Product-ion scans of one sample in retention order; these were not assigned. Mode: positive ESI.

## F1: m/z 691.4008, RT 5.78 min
120.079	23
169.134	19
183.148	31
199.108	63
211.143	43
217.134	20
227.102	61
229.117	26
245.126	40
342.182	48
343.184	17
344.181	89
455.265	41
472.291	29
486.273	18
555.328	19
583.325	100
584.326	30

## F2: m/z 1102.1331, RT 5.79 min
199.108	6
200.139	7
227.102	20
344.181	100
345.184	18
455.265	7
472.237	7
583.323	21
584.328	8
638.351	6
865.477	6
926.498	43
927.501	24
928.506	7
990.548	19
991.049	18
991.552	8
1032.609	6

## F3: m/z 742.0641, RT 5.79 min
86.097	8
141.101	10
155.118	13
183.113	8
183.149	16
199.106	7
200.139	100
201.140	7
211.144	17
227.100	11
228.135	18
344.181	8
583.319	8
638.354	8
666.019	43
666.353	47
666.686	22
667.021	11

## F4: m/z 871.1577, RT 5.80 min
199.108	13
226.118	12
227.103	33
229.119	11
296.196	8
340.162	16
342.181	13
344.181	100
345.184	17
453.245	23
455.262	16
583.324	49
584.325	19
635.349	10
636.342	8
638.352	16
653.361	32
654.364	11

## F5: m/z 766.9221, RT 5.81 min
169.133	36
199.108	18
227.103	35
310.140	34
342.180	23
344.181	71
345.185	15
381.212	50
382.217	13
409.208	100
410.210	22
455.266	27
480.281	19
508.275	73
509.280	22
583.324	86
584.327	22
607.343	21

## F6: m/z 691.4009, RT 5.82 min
120.079	22
183.148	30
199.106	45
211.145	27
217.134	23
227.102	65
229.119	29
245.129	40
342.183	53
344.181	100
358.211	21
427.273	28
455.268	48
472.294	31
486.273	23
583.324	88
584.326	27
638.348	28

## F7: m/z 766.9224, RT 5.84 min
169.133	53
197.129	22
199.107	22
227.104	52
229.116	19
229.154	24
310.139	45
342.180	34
344.182	100
381.212	56
409.210	98
410.208	33
455.263	37
480.281	23
508.276	74
583.324	73
584.326	31
607.346	19

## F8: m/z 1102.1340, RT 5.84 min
200.140	8
227.102	25
245.115	7
342.179	6
344.181	100
345.184	18
454.232	6
455.265	6
472.242	10
583.324	25
584.328	7
638.350	6
926.496	38
927.502	26
928.504	7
990.544	22
991.052	16
991.549	10

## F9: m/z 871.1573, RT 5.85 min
199.109	16
226.118	14
227.102	40
229.117	11
245.126	9
340.161	18
342.181	16
344.181	100
345.186	18
453.247	23
454.236	9
455.264	19
472.292	11
583.322	44
584.325	18
635.349	9
638.351	15
653.361	25

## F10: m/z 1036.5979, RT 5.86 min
199.108	6
227.103	27
229.118	7
247.127	4
342.181	7
344.182	100
345.184	18
454.228	8
455.266	8
472.240	7
583.325	24
584.330	10
638.350	5
751.433	5
926.499	29
927.504	16
928.501	5

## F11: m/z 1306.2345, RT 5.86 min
227.104	20
340.164	9
344.181	100
345.184	18
455.261	13
472.240	17
583.323	35
584.321	11
636.341	12
638.345	8
653.362	43
654.360	14
926.499	84
927.500	40
928.497	13
1025.572	9
1032.598	8
1033.617	9

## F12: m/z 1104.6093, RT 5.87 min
199.107	9
227.103	14
245.115	12
344.181	100
345.183	23
472.294	8
583.328	20
584.326	10
638.359	8
926.496	34
927.501	20
990.548	17
991.047	21
991.553	12
1083.550	10
1084.554	23
1085.558	11
1104.600	14

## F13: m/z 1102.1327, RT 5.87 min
227.103	28
230.112	11
245.113	15
337.226	26
344.182	100
345.185	25
365.218	17
583.323	30
584.323	12
594.325	21
926.500	36
927.498	22
990.548	15
991.048	12
1032.609	11
1083.552	89
1084.559	52
1085.556	27

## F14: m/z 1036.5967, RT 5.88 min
199.107	8
227.103	31
229.118	7
229.153	6
247.130	5
342.182	9
344.182	100
345.184	15
454.230	5
455.262	8
472.242	6
583.325	30
584.321	8
638.350	5
751.437	5
926.495	27
927.500	16
1032.605	5

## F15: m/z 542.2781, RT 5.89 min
116.068	41
120.079	42
136.075	91
155.081	64
183.150	95
187.107	40
213.090	100
217.132	45
229.154	90
233.138	60
240.170	37
245.126	36
261.128	39
284.158	40
312.155	87
337.224	58
367.165	31
475.224	62

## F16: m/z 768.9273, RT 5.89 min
199.107	15
211.149	13
217.134	14
227.103	32
228.136	18
229.157	14
245.115	100
246.115	16
247.128	12
342.181	23
344.182	50
409.205	27
427.272	12
455.268	28
508.279	12
583.323	57
584.318	15
710.424	15

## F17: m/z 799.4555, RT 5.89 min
183.150	15
199.106	18
211.144	45
227.102	38
229.153	46
235.143	15
244.127	17
245.117	18
263.138	33
310.213	47
342.182	19
344.182	100
345.180	17
360.191	79
409.275	18
455.277	19
583.322	45
584.332	16

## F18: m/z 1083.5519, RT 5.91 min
229.153	5
245.114	8
337.222	14
344.181	13
365.218	14
447.227	4
475.222	5
577.299	7
583.322	8
609.337	7
676.372	4
719.341	10
720.343	5
839.435	6
926.505	8
1055.565	10
1056.560	4
1083.552	100

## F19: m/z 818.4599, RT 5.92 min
183.148	11
199.107	25
211.141	12
217.136	11
227.103	46
229.117	11
229.155	11
245.122	15
310.212	21
342.184	14
344.182	100
345.183	16
455.265	18
583.326	29
584.323	15
611.354	9
710.421	33
711.423	18

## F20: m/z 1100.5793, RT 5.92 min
227.101	8
245.115	6
337.222	6
344.180	32
345.182	5
365.217	9
583.327	20
584.325	7
609.341	10
827.438	5
839.428	7
926.491	11
1032.615	6
1055.562	9
1083.551	100
1084.555	62
1085.556	18
1086.569	5

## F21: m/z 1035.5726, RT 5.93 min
227.103	8
245.113	100
246.116	14
342.182	8
344.182	20
409.247	14
455.264	9
472.294	8
537.297	8
583.323	48
584.329	17
638.348	20
827.431	34
828.438	12
848.454	12
926.500	8
1032.608	18
1033.617	11

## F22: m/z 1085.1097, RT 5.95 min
227.103	20
337.225	13
344.181	87
345.184	16
365.219	25
583.322	37
584.330	15
609.335	13
638.350	21
719.338	11
839.427	12
848.445	10
926.499	35
927.503	19
1032.607	26
1033.608	11
1055.553	14
1083.553	100

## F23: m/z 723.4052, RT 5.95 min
183.116	20
199.107	32
227.102	57
229.158	40
245.119	39
296.197	16
308.201	23
342.185	20
344.180	65
358.223	19
427.268	22
455.268	32
486.271	25
555.315	18
583.327	100
584.330	17
620.329	25
638.353	29

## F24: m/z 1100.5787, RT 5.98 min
229.153	12
337.228	9
338.234	6
344.182	15
365.221	15
409.246	6
475.221	7
496.269	5
577.295	7
583.324	11
594.317	5
609.332	7
926.503	7
1055.554	9
1083.435	8
1083.553	100
1084.555	67
1085.556	16

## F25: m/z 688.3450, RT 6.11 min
116.072	7
183.149	67
184.153	6
211.144	78
212.143	10
229.153	19
250.057	12
268.071	28
326.209	27
327.209	9
335.149	100
336.150	17
363.145	63
364.146	14
437.193	11
438.193	6
460.201	12
461.197	8

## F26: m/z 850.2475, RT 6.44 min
266.996	9
281.050	11
285.011	10
299.062	31
300.064	9
341.016	15
355.067	100
356.070	39
357.068	32
359.028	27
371.101	44
372.105	15
429.093	22
430.087	16
431.091	9
445.118	12
446.122	15
551.504	24

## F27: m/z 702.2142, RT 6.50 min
223.063	38
225.043	18
266.998	17
281.052	17
285.010	18
297.083	7
299.061	37
300.060	8
341.019	16
355.070	100
356.071	29
357.067	20
359.028	32
360.030	12
361.027	8
371.101	17
429.089	15
430.090	7

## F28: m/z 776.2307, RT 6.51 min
167.053	8
223.062	46
225.046	10
281.049	24
285.009	29
297.081	14
299.063	38
341.017	17
355.069	100
356.071	40
357.064	15
359.029	35
371.100	38
372.100	15
373.089	8
429.090	14
430.093	10
445.113	9

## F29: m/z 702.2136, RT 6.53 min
223.064	64
225.042	19
267.001	17
281.052	21
285.010	34
297.082	10
299.062	49
300.064	13
341.017	24
342.018	13
355.070	100
356.072	31
357.065	15
359.027	43
360.028	22
361.023	11
371.102	31
429.089	17

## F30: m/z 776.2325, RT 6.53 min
223.064	29
225.047	12
281.050	21
285.009	20
297.081	12
299.061	45
300.061	9
341.017	20
355.069	100
356.069	33
357.068	17
359.029	31
371.101	39
372.104	11
415.032	8
429.090	21
430.089	9
445.118	11

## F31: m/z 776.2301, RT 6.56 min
167.056	12
223.064	27
225.042	12
267.001	16
281.050	17
285.012	23
299.062	45
300.062	11
341.019	18
342.027	10
355.069	100
356.071	42
357.072	13
359.027	26
371.101	23
415.036	15
429.087	29
445.116	10

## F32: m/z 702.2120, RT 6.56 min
223.063	47
224.066	11
225.044	15
281.052	26
282.051	12
285.012	22
286.010	16
299.062	31
301.059	11
341.016	11
355.070	100
356.071	34
357.067	18
359.029	42
371.100	22
373.092	12
429.087	21
431.087	10

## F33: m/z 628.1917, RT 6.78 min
167.057	8
223.064	65
224.064	10
225.044	17
267.000	17
281.050	20
285.011	45
286.008	7
299.062	41
300.063	9
341.020	12
355.070	100
356.071	24
357.068	15
359.028	26
371.102	22
372.101	9
429.088	9

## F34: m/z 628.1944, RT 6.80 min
167.055	9
207.032	8
223.064	46
224.064	9
225.042	28
266.999	20
281.052	21
285.010	35
286.011	10
299.062	48
300.062	9
341.019	11
355.070	100
356.069	32
357.067	20
359.026	19
371.101	12
372.098	8

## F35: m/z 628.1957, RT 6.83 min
207.034	15
223.065	62
224.056	8
225.042	27
266.998	24
268.000	10
281.052	13
285.008	27
299.064	42
300.063	18
341.017	15
355.069	100
356.073	38
357.067	25
359.029	27
371.100	22
374.086	8
429.085	10

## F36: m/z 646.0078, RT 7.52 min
138.906	6
139.042	6
181.108	5
229.162	12
234.877	6
243.106	7
294.948	5
403.808	6
404.163	6
413.970	6
431.246	7
437.896	6
482.948	8
503.798	5
503.945	5
513.788	6
528.910	5
644.014	100

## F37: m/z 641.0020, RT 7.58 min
125.992	25
199.112	24
317.899	24
372.993	29
388.969	26
394.948	29
428.853	24
546.017	24
550.292	26
564.956	23
582.024	37
599.931	24
602.024	100

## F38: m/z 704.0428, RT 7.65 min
351.917	5
356.877	5
370.002	5
376.853	5
474.429	4
479.931	6
512.810	5
524.026	5
602.035	6
643.924	5
644.012	100
645.010	21
645.998	6

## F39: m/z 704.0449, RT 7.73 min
302.973	4
452.858	5
468.287	5
567.840	5
600.410	4
602.007	5
622.021	10
644.012	100
645.014	16

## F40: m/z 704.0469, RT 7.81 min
250.803	4
348.045	4
377.969	5
405.091	4
443.059	5
496.808	5
508.996	4
578.288	4
602.012	9
644.006	100
645.020	19
646.017	7
657.966	5

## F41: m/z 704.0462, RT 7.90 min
288.934	5
295.133	5
316.966	4
346.877	4
358.864	4
468.966	5
469.889	6
538.896	4
602.021	9
622.024	8
644.006	100
645.013	21

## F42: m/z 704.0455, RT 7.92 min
84.077	5
144.079	5
157.103	4
395.036	4
446.892	4
524.823	4
602.040	6
644.011	100
645.009	15
685.967	4

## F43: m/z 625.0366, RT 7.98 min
477.988	5
540.005	13
622.029	100
623.032	32

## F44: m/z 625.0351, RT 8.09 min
477.988	5
540.007	12
622.029	100
623.032	32

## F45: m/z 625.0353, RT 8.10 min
477.990	5
540.006	13
622.029	100
623.033	34

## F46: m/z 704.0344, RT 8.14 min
405.856	4
602.026	6
644.006	100
644.952	5
644.998	15

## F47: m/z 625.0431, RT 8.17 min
477.989	4
540.004	11
622.026	100
623.030	32

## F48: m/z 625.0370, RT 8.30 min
477.989	5
540.006	12
622.027	100
623.030	31

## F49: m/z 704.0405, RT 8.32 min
82.948	6
219.015	4
219.099	4
453.998	4
538.023	5
562.761	4
602.028	9
644.010	100
645.013	18

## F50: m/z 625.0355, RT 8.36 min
477.988	5
540.006	13
622.028	100
623.032	32

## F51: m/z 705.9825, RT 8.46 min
84.078	5
167.033	5
168.991	7
603.944	4
622.023	7
643.945	5
644.015	100
645.011	13
645.993	6
686.967	4
705.989	24

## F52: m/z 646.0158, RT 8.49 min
244.075	5
325.959	5
394.055	6
398.684	6
398.919	8
402.807	5
406.949	6
421.145	5
522.910	6
644.012	100
646.012	10

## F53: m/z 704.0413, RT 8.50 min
171.072	8
214.122	5
286.133	5
590.872	6
602.060	6
644.011	100
645.015	13
646.012	7
662.086	5

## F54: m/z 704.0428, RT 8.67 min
85.076	4
102.969	5
394.031	4
602.021	4
644.014	100
645.018	21

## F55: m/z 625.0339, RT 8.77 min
477.989	5
540.006	10
622.029	100
623.031	31

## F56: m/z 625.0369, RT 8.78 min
477.991	5
540.007	12
622.029	100
623.033	30

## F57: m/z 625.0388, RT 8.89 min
477.992	5
540.006	12
558.017	4
622.029	100
623.032	31

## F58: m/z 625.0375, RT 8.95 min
477.990	5
540.006	12
558.016	4
622.029	100
623.032	32

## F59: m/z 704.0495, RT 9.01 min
349.978	5
444.789	4
518.011	4
570.008	4
602.024	18
622.031	7
643.868	4
644.008	100
645.007	19
686.005	5

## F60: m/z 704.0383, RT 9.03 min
164.978	5
219.118	6
286.819	6
303.972	7
374.002	6
397.047	5
491.904	5
507.869	5
602.011	17
603.039	5
640.688	5
644.002	100
645.015	15

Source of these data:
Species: Staphylococcus aureus
Acquired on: impact
Method: positive polarity, MS2
Medium: CA-MHB
Strain: LAC
Time: 2.0 h
Project: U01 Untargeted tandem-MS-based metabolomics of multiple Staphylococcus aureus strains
